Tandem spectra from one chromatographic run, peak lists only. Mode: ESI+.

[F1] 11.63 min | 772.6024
mz  relative abundance
103.092  10
110.883  10
113.129  22
117.088  19
129.104  13
131.066  12
133.085  16
151.094  17
169.193  42
175.096  23
175.130  23
177.110  21
184.071  85
213.218  49
221.136  16
257.244  27
279.174  17
301.269  100
387.196  12
407.341  12
447.360  16
772.600  23

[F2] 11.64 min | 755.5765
mz  relative abundance
111.113  11
117.088  38
127.145  15
133.084  21
169.192  47
170.197  15
171.208  12
177.109  30
178.109  12
184.071  100
186.072  12
213.218  24
214.219  14
221.135  22
239.055  15
257.246  67
258.247  12
301.270  34
302.265  18
363.285  14
364.255  12
402.800  12

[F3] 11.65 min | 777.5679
mz  relative abundance
117.090  1
169.191  1
184.074  2
258.251  1
282.983  1
339.287  1
777.568  100

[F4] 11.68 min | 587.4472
mz  relative abundance
177.112  1
188.097  1
211.093  1
221.145  1
240.121  2
241.124  1
244.917  1
252.094  1
257.133  1
271.143  2
286.130  2
288.913  1
291.072  1
299.138  45
300.141  16
301.145  3
316.224  1
337.186  1
448.503  1
551.889  1
558.006  1
587.448  100

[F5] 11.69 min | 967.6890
mz  relative abundance
110.078  10
119.048  9
129.064  8
129.097  15
152.153  9
169.193  10
184.080  8
203.064  9
240.132  9
346.143  8
350.168  8
378.392  8
395.767  8
426.264  8
463.250  8
480.177  9
507.415  8
540.328  8
544.253  8
775.544  9
876.408  10
967.685  100

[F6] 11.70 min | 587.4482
mz  relative abundance
70.066  1
100.048  1
136.062  1
178.958  1
184.076  1
231.098  1
240.121  1
271.139  1
284.116  1
286.131  1
287.139  1
299.138  19
300.141  6
300.973  1
301.147  1
355.256  1
402.701  1
458.131  1
558.022  1
571.562  1
585.388  1
587.448  100

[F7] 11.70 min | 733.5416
mz  relative abundance
130.067  1
134.094  1
136.079  2
163.085  1
184.073  30
197.025  1
255.091  1
309.306  1
313.178  1
339.292  2
357.256  1
361.329  1
400.825  1
467.650  1
476.144  2
517.101  1
519.849  2
523.358  1
526.792  2
545.436  1
605.953  1
733.540  100

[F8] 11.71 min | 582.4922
mz  relative abundance
131.109  5
148.040  4
169.192  5
197.112  4
213.223  7
227.003  4
235.225  4
240.122  4
257.249  11
258.248  6
269.102  4
270.132  4
271.142  5
286.128  14
299.138  100
300.141  11
315.292  10
356.186  4
373.330  4
390.215  4
441.024  4
474.822  4

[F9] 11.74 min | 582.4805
mz  relative abundance
95.085  6
111.139  7
131.102  7
132.105  6
133.087  6
136.057  6
147.098  10
148.032  7
169.008  6
169.193  16
205.062  6
257.240  32
271.136  6
286.126  9
288.947  7
299.132  100
299.189  6
300.140  19
301.130  7
315.277  19
316.283  8
359.204  6

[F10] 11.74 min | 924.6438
mz  relative abundance
127.084  2
136.077  2
187.135  2
200.139  2
204.083  7
213.086  2
304.269  2
322.184  2
366.116  3
374.132  3
376.149  3
383.163  2
407.702  2
518.456  2
631.592  2
638.222  2
650.610  2
769.908  2
819.749  2
873.408  2
918.034  2
924.645  100

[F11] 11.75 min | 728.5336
mz  relative abundance
117.083  40
127.139  26
131.096  19
133.078  19
135.092  25
169.183  36
170.182  16
175.123  33
177.101  48
184.062  17
213.205  24
235.137  20
257.228  100
258.236  32
301.249  32
302.260  19
337.251  24
339.270  16
346.281  21
403.305  18
659.241  19
728.532  22

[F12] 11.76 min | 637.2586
mz  relative abundance
133.090  2
147.107  12
163.005  2
239.032  7
295.087  5
336.998  46
338.003  6
393.058  40
394.060  7
411.068  3
413.021  5
469.083  11
470.082  3
525.141  39
526.144  16
527.145  2
581.200  100
582.203  33
583.204  8
637.258  29

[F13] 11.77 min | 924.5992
mz  relative abundance
115.040  4
129.111  4
138.047  4
141.095  3
204.070  4
254.153  3
264.244  5
289.156  4
356.108  3
366.109  5
436.077  3
463.157  3
542.750  3
560.785  3
593.976  3
609.795  3
648.575  5
659.253  5
660.233  4
920.742  4
921.967  6
924.600  100

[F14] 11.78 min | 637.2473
mz  relative abundance
147.104  7
163.001  2
189.146  3
239.025  5
295.081  3
336.994  37
337.996  5
393.051  41
394.054  6
469.076  7
525.132  35
526.135  8
527.141  3
581.190  100
582.193  28
583.196  6
637.246  23

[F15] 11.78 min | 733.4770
mz  relative abundance
184.057  6
185.062  1
733.477  100

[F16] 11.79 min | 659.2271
mz  relative abundance
95.078  1
129.087  2
169.988  2
173.981  2
230.896  1
245.979  1
326.910  2
327.169  2
344.982  2
353.144  1
359.168  2
370.206  2
379.179  1
391.129  3
411.996  1
462.106  1
475.468  2
526.135  1
527.169  2
583.195  2
639.249  2
659.227  100

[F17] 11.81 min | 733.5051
mz  relative abundance
184.063  6
185.064  1
733.505  100

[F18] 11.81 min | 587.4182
mz  relative abundance
148.098  2
155.080  2
175.141  1
184.069  1
187.004  1
224.936  1
229.141  1
238.063  2
294.124  2
299.126  1
321.215  1
365.188  1
378.160  1
470.692  1
476.466  2
476.679  1
492.576  2
538.338  1
554.348  1
558.220  1
567.250  1
587.417  100

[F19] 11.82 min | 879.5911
mz  relative abundance
129.092  2
147.050  1
169.186  1
184.070  2
201.110  1
208.030  1
226.217  1
241.202  1
257.229  2
260.917  1
333.071  1
354.133  1
440.159  1
449.229  1
561.249  1
603.505  1
626.377  1
631.836  1
721.459  1
754.018  1
813.210  1
879.592  100

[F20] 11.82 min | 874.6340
mz  relative abundance
117.085  41
129.084  27
133.080  43
169.186  45
170.192  22
175.123  40
177.104  64
184.061  27
213.208  54
221.124  55
257.180  23
257.233  100
266.149  25
283.162  24
301.258  38
323.189  28
363.285  22
433.338  24
491.372  26
558.309  22
656.316  30
874.634  60

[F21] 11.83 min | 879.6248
mz  relative abundance
92.015  1
117.096  1
118.083  1
133.077  1
135.029  1
171.107  1
178.112  1
184.070  1
187.022  1
213.155  1
257.241  1
287.088  1
288.031  1
301.266  2
333.164  1
485.119  1
485.229  1
507.722  1
685.008  1
747.343  1
875.573  1
879.626  100

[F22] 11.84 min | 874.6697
mz  relative abundance
117.090  22
133.081  22
133.118  11
136.074  12
161.111  13
169.193  42
177.111  31
213.219  23
214.224  15
219.151  14
222.116  13
257.246  100
265.156  17
292.111  11
301.270  25
303.281  11
329.304  11
418.688  14
433.348  12
491.387  15
689.610  12
874.677  32

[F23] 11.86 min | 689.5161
mz  relative abundance
170.198  1
184.074  2
187.074  1
213.224  1
240.169  1
253.189  1
258.243  1
267.112  1
273.173  1
302.277  1
303.285  1
327.284  1
349.242  1
386.205  1
401.749  1
491.750  1
536.596  1
575.633  1
578.139  1
634.084  1
684.320  1
689.516  100

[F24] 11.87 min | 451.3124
mz  relative abundance
97.965  60
153.932  60
155.083  56
158.888  62
164.023  48
169.031  90
173.002  49
195.944  50
216.066  55
253.050  51
283.901  48
289.159  51
329.189  55
347.199  69
350.306  60
354.197  61
366.684  96
368.773  50
382.254  51
390.989  65
419.202  57
451.313  100

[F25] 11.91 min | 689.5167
mz  relative abundance
184.075  1
689.517  100

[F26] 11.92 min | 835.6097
mz  relative abundance
101.071  1
129.111  1
146.980  1
173.140  1
184.072  2
201.176  1
258.248  1
264.262  1
313.132  1
389.340  1
493.491  1
508.302  1
575.495  1
577.517  1
651.522  1
652.533  1
666.261  1
756.930  1
807.034  1
833.276  1
833.790  1
835.610  100

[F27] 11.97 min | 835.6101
mz  relative abundance
184.072  2
302.278  1
577.508  1
651.532  1
653.554  1
748.831  1
835.611  100

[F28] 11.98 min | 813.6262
mz  relative abundance
117.091  8
133.085  5
146.981  6
169.195  24
175.133  7
177.113  8
184.074  100
184.111  5
185.074  6
207.996  9
213.221  12
221.140  9
257.246  6
301.274  13
302.273  7
319.282  7
341.305  4
627.527  5
628.529  7
629.548  8
630.552  6
810.602  6

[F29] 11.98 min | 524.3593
mz  relative abundance
102.066  10
123.081  11
171.002  10
174.049  11
208.134  11
231.018  13
232.138  9
261.210  10
268.117  10
270.936  9
289.163  19
326.907  9
341.298  14
364.141  9
365.067  10
377.218  9
385.244  9
429.284  10
446.270  9
472.771  10
521.303  12
524.360  100

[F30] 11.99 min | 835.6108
mz  relative abundance
117.092  1
169.137  1
172.070  1
184.073  2
213.224  1
225.085  1
257.251  1
302.277  1
429.220  1
505.505  1
575.500  1
651.526  2
652.525  1
695.728  1
835.610  100

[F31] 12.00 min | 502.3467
mz  relative abundance
123.061  6
124.081  7
126.161  7
133.085  5
133.990  5
175.136  6
202.948  5
220.882  5
221.145  5
239.162  5
255.964  5
266.771  5
289.161  7
296.770  5
301.270  5
320.797  5
333.188  17
444.223  5
449.252  6
499.397  49
500.398  39
502.350  100

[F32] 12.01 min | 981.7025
mz  relative abundance
124.084  4
133.088  3
147.118  3
161.113  4
162.124  3
169.199  3
201.097  3
236.101  5
392.220  3
412.239  3
441.216  4
511.296  3
561.221  4
626.255  3
642.037  3
654.528  4
677.255  3
727.167  3
840.337  4
863.083  5
884.346  4
981.705  100

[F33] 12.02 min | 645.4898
mz  relative abundance
145.126  1
147.985  1
159.046  1
213.933  1
214.002  1
215.925  1
231.950  1
236.947  1
240.107  1
285.282  1
320.181  1
347.291  1
388.199  1
391.279  1
394.293  1
437.974  1
441.299  1
479.842  1
504.370  1
507.142  1
560.425  1
645.490  100

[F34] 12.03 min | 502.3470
mz  relative abundance
131.066  4
177.110  4
210.112  5
229.029  4
233.075  5
249.116  5
289.159  11
295.925  4
307.216  4
307.829  5
311.109  4
327.165  4
333.188  13
334.182  4
389.255  6
394.739  4
487.321  4
499.395  48
500.360  6
500.397  19
500.748  4
502.346  100

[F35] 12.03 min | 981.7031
mz  relative abundance
156.805  3
209.134  3
217.081  3
221.134  5
258.100  3
284.815  3
302.277  3
364.145  3
412.259  3
448.040  3
460.806  4
463.002  3
534.567  3
613.358  3
616.192  3
657.358  3
678.658  3
707.009  3
740.742  4
762.771  3
977.750  3
981.703  100

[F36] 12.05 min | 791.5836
mz  relative abundance
124.998  2
184.073  60
185.076  6
186.076  2
341.306  1
603.532  3
604.534  4
605.548  10
606.552  4
607.554  1
788.614  4
789.621  3
791.583  100

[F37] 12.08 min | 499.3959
mz  relative abundance
147.005  2
148.086  1
174.876  2
184.068  1
216.119  2
242.058  1
242.850  1
252.083  2
289.157  2
306.020  2
313.199  1
331.206  2
333.187  5
377.210  2
389.277  2
399.269  2
417.709  1
417.921  1
419.226  2
430.769  2
497.285  3
499.397  100

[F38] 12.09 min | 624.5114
mz  relative abundance
289.942  2
331.952  3
393.969  4
413.975  3
415.973  2
455.988  3
475.993  3
477.987  6
540.004  16
541.008  3
558.013  5
622.029  100

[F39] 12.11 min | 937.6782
mz  relative abundance
123.951  1
129.089  2
163.120  1
169.196  3
176.140  2
204.090  3
298.104  2
449.838  1
550.555  2
622.026  1
683.217  1
689.806  2
694.444  1
698.831  2
752.900  1
788.524  1
797.898  1
806.318  1
901.787  1
922.740  1
933.717  2
937.680  100

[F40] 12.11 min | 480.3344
mz  relative abundance
102.052  6
119.020  8
173.015  7
184.894  6
206.001  7
210.926  6
213.047  9
214.873  6
227.066  7
236.205  6
242.921  7
248.906  6
252.049  7
257.244  7
284.819  6
289.161  11
302.292  6
311.169  7
332.150  6
406.243  6
448.808  9
480.333  100

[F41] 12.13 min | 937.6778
mz  relative abundance
117.072  1
126.054  1
169.196  2
197.162  1
204.088  3
213.218  2
222.032  1
226.172  1
286.280  1
288.130  1
366.168  2
369.173  2
383.020  1
388.191  1
456.702  1
471.225  1
511.241  1
523.622  1
611.062  1
784.984  1
934.756  2
937.679  100

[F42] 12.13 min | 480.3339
mz  relative abundance
116.971  6
117.091  7
124.080  7
149.133  6
158.020  8
163.987  7
175.005  8
179.012  8
195.040  6
205.109  8
246.007  6
250.867  7
253.072  7
289.169  8
320.758  6
333.184  9
345.192  9
387.266  7
399.276  7
447.294  8
477.822  6
480.335  100

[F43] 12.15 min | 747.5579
mz  relative abundance
104.107  1
129.106  1
135.120  1
159.094  1
184.073  16
185.075  2
186.074  1
192.137  1
194.154  1
238.864  1
285.265  1
322.266  1
465.122  1
519.015  1
561.386  1
565.335  1
603.532  1
605.556  2
609.967  1
613.329  1
644.003  1
747.557  100

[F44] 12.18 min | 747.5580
mz  relative abundance
99.118  1
109.102  1
124.997  1
164.135  1
170.078  1
184.073  13
185.076  1
186.076  1
242.977  1
308.290  1
353.262  1
476.166  1
603.538  1
605.547  1
641.181  1
656.080  1
685.485  1
688.590  1
692.283  1
747.558  100

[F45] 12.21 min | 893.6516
mz  relative abundance
103.091  1
117.092  1
120.082  1
162.061  1
169.193  1
176.143  1
184.075  1
224.027  1
243.157  1
258.249  1
263.102  1
309.201  1
363.141  1
388.078  1
404.331  1
452.502  1
590.121  1
672.247  1
737.349  1
775.361  1
846.547  1
893.652  100

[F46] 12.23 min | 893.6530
mz  relative abundance
89.062  1
117.091  1
120.080  1
133.090  1
146.979  1
169.191  1
170.197  1
173.112  1
184.073  1
213.222  1
257.249  1
291.992  1
298.142  1
301.270  1
435.150  1
512.218  1
627.484  1
644.639  1
789.389  1
800.649  1
890.530  1
893.653  100

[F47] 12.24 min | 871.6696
mz  relative abundance
117.092  13
117.111  13
127.152  12
133.085  35
169.194  100
175.132  27
177.110  29
184.075  33
197.227  20
213.221  74
214.227  21
219.123  12
221.138  21
257.246  52
279.177  17
285.283  12
292.298  13
301.276  54
302.274  22
395.257  13
447.378  13
726.122  12

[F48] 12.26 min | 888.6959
mz  relative abundance
117.091  46
133.087  71
161.115  27
169.196  62
173.117  21
175.136  40
177.112  37
213.219  90
214.220  30
221.138  33
241.248  26
257.244  36
279.176  24
301.272  100
302.279  35
341.300  27
389.323  18
407.338  23
447.362  32
605.545  20
627.536  46
888.697  64

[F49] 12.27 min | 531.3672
mz  relative abundance
102.068  5
111.121  5
140.080  4
169.023  8
176.845  5
184.052  4
195.138  5
289.161  4
294.163  5
333.190  11
385.716  4
389.213  9
389.256  5
399.278  5
429.277  5
443.292  6
505.345  5
506.341  4
517.369  5
528.080  5
529.419  5
531.366  100

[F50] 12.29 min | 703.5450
mz  relative abundance
121.102  1
124.996  1
128.001  1
170.016  1
170.998  1
174.003  1
181.039  1
184.077  26
185.081  2
187.145  1
279.272  1
336.182  2
338.197  3
339.296  3
340.300  2
357.215  1
360.282  1
408.916  1
519.328  1
522.157  1
556.373  1
703.545  100

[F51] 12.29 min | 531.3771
mz  relative abundance
117.096  3
122.067  4
166.094  4
174.126  4
177.118  6
195.100  5
238.777  4
281.093  3
289.167  4
329.011  4
332.181  4
333.194  13
334.196  5
376.766  4
377.235  5
389.228  5
424.767  4
463.011  3
463.674  4
517.380  3
529.380  4
531.377  100

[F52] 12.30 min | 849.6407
mz  relative abundance
119.061  1
120.083  1
120.126  1
130.065  1
176.152  2
177.118  2
184.076  1
185.079  2
240.105  1
249.130  1
257.271  2
258.254  2
261.060  1
359.170  1
362.231  1
453.217  1
475.108  1
544.193  2
635.638  1
662.618  2
764.360  1
849.641  100

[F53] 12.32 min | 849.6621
mz  relative abundance
133.087  1
136.080  1
168.069  1
184.082  1
204.094  1
251.246  1
257.259  1
270.242  1
330.322  1
338.037  1
339.297  1
546.811  1
573.461  1
651.990  1
654.368  1
661.631  1
662.647  1
748.455  1
836.258  1
846.697  1
847.858  1
849.662  100

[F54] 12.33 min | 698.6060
mz  relative abundance
97.107  28
106.074  34
107.075  27
125.141  30
128.159  30
131.112  41
147.107  51
169.202  30
184.080  100
198.230  28
213.227  57
254.971  27
257.258  87
258.267  39
285.291  58
286.297  33
315.305  87
316.308  39
351.255  32
373.347  38
477.149  35
565.491  28

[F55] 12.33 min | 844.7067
mz  relative abundance
111.124  13
117.093  23
129.098  13
133.090  24
149.122  26
169.204  15
177.119  55
184.080  75
197.234  13
213.228  20
241.257  14
257.257  100
258.267  25
285.290  18
301.288  18
329.315  20
330.320  17
376.192  13
403.363  30
605.575  14
660.623  12
844.705  25

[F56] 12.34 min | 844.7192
mz  relative abundance
89.064  16
113.137  17
117.096  37
127.155  17
131.112  37
134.097  17
161.126  24
169.203  45
177.122  64
184.083  58
213.233  37
235.164  19
257.262  100
258.267  32
275.269  14
285.295  34
286.298  15
301.290  31
604.521  13
656.614  14
661.650  26
844.717  22

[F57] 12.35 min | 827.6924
mz  relative abundance
113.139  23
117.098  23
127.161  17
131.115  41
133.096  14
155.188  17
169.203  56
175.147  17
177.122  43
184.084  100
213.233  27
214.233  17
241.262  21
257.262  92
258.275  14
285.298  23
286.304  17
301.288  31
302.291  19
306.999  17
436.196  20
649.665  16

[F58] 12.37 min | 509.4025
mz  relative abundance
109.114  5
115.085  5
117.104  7
173.111  5
177.126  5
213.246  4
228.044  4
278.938  4
286.748  4
289.188  11
313.226  7
325.035  5
328.074  4
345.222  5
355.289  6
371.270  4
372.090  4
377.246  6
389.282  5
473.382  4
505.385  5
509.402  100

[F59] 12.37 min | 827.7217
mz  relative abundance
111.126  16
117.102  36
118.064  16
125.011  15
127.158  21
131.121  29
133.095  15
155.193  16
169.212  35
175.111  20
175.150  17
177.128  37
184.092  100
185.097  35
193.162  18
213.242  39
229.219  16
235.174  17
257.272  44
301.304  36
517.430  20
609.420  15

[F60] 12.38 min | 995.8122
mz  relative abundance
144.040  2
169.206  2
257.279  2
258.175  2
259.272  2
271.987  2
302.310  2
414.306  2
452.422  2
460.244  2
547.356  2
554.817  2
589.148  2
645.184  2
679.545  2
688.514  2
752.589  2
756.663  2
818.991  2
931.513  2
948.835  2
995.815  100

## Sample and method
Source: Homo sapiens
Mass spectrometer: maXis
Preparation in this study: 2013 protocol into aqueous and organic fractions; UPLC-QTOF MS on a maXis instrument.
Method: aqueous extract, maXis
Material: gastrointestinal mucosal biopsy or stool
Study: Human dataset
